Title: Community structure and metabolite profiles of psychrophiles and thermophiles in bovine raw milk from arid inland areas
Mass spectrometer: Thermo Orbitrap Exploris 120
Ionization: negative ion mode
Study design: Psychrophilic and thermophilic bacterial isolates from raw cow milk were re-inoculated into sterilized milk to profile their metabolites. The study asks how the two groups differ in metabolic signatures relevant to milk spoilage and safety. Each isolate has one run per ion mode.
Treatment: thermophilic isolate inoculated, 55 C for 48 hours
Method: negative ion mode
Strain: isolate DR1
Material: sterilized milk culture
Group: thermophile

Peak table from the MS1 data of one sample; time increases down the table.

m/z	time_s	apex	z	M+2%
391.2171	370	5.4e4	-	-
821.1325	370	5.0e4	2	-
511.3060	370	4.5e4	-	-
483.2801	370	3.7e4	-	-
122.0000	370	3.7e4	-	-
563.0686	370	2.8e4	-	-
298.0476	370	2.2e5	-	-
899.4699	370	1.5e5	1	-
474.8806	370	1.5e5	-	-
428.8749	370	1.4e5	-	-
476.8775	370	1.4e5	-	-
836.4720	370	8.5e4	-	-
472.8832	370	7.9e4	-	-
315.0585	370	7.3e4	-	-
848.1509	370	6.0e4	-	-
316.9088	370	5.8e4	-	-
328.2868	370	4.8e4	-	-
351.0528	370	4.4e4	-	-
466.8478	370	3.5e4	-	-
359.0849	371	2.2e5	1	-
299.0446	371	1.4e5	-	-
349.0558	371	9.7e4	-	-
370.2030	371	8.5e4	-	-
731.1672	371	7.5e4	-	-
478.8750	371	7.0e4	-	-
317.0734	371	7.0e4	-	-
318.9058	371	5.2e4	-	-
432.8690	371	4.7e4	-	-
811.3406	371	3.4e4	-	-
714.1317	371	3.2e4	-	-
430.8720	371	1.0e5	-	-
426.8780	371	6.2e4	-	-
132.9239	371	5.6e4	-	-
676.5007	371	5.1e4	-	-
140.9866	371	4.8e4	-	-
725.0717	371	4.7e4	-	-
244.9861	371	4.3e4	-	-
756.5952	371	3.0e4	-	-
931.0877	371	5.2e4	-	-
419.0520	371	5.1e4	-	-
